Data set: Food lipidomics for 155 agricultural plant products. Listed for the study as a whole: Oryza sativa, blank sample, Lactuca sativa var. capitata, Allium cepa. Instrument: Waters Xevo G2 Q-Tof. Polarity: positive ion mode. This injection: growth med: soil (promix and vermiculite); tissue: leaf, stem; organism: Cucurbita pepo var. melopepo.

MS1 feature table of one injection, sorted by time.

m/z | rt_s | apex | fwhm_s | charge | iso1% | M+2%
241.202 | 622 | 6.3e2 | 2 | - | - | -
937.885 | 622 | 4.5e2 | 3 | - | - | -
427.376 | 622 | 3.8e2 | 5 | - | - | -
667.708 | 622 | 3.6e2 | 2 | - | - | -
893.533 | 622 | 1.0e3 | 3 | 1 | 60 | 28
898.860 | 622 | 5.5e2 | 3 | - | - | -
650.686 | 622 | 4.4e2 | 2 | - | - | -
1068.033 | 622 | 3.8e2 | 3 | - | - | -
537.445 | 622 | 3.6e2 | 2 | - | - | -
671.476 | 622 | 3.2e2 | 3 | - | - | -
892.524 | 622 | 3.2e2 | 1 | - | - | -
573.486 | 622 | 4.2e2 | 2 | - | - | -
872.589 | 622 | 3.2e2 | 2 | - | - | -
873.574 | 622 | 3.2e2 | 2 | - | - | -
922.856 | 623 | 4.1e2 | 3 | - | - | -
889.874 | 623 | 4.2e2 | 3 | - | - | -
207.167 | 623 | 7.2e2 | 2 | - | - | -
960.899 | 623 | 4.4e2 | 2 | - | - | -
960.871 | 623 | 4.4e2 | 5 | - | - | -
929.889 | 623 | 3.1e2 | 3 | - | - | -
188.962 | 624 | 9.0e2 | 3 | - | - | -
536.431 | 624 | 7.8e2 | 1 | - | - | -
695.474 | 624 | 5.5e2 | 4 | - | - | -
893.559 | 624 | 4.8e2 | 2 | - | - | -
129.104 | 624 | 3.7e2 | 8 | - | - | -
649.693 | 624 | 3.1e2 | 4 | - | - | -
149.026 | 624 | 7.2e2 | 3 | - | - | -
894.563 | 624 | 4.6e2 | 3 | - | - | -
710.493 | 624 | 3.8e2 | 2 | - | - | -
888.843 | 624 | 8.7e2 | 2 | 1 | 47 | -
956.875 | 624 | 6.3e2 | 1 | - | - | -
977.700 | 624 | 4.7e2 | 2 | - | - | -
695.450 | 624 | 4.6e2 | 3 | - | - | -
969.907 | 624 | 4.0e2 | 3 | - | - | -
688.491 | 625 | 1.2e3 | 12 | - | - | -
975.714 | 625 | 4.2e2 | 3 | - | - | -
780.559 | 625 | 3.4e2 | 4 | - | - | -
912.871 | 625 | 3.1e2 | 3 | - | - | -
928.871 | 625 | 1.2e3 | 6 | - | - | -
871.589 | 625 | 7.0e2 | 2 | - | - | -
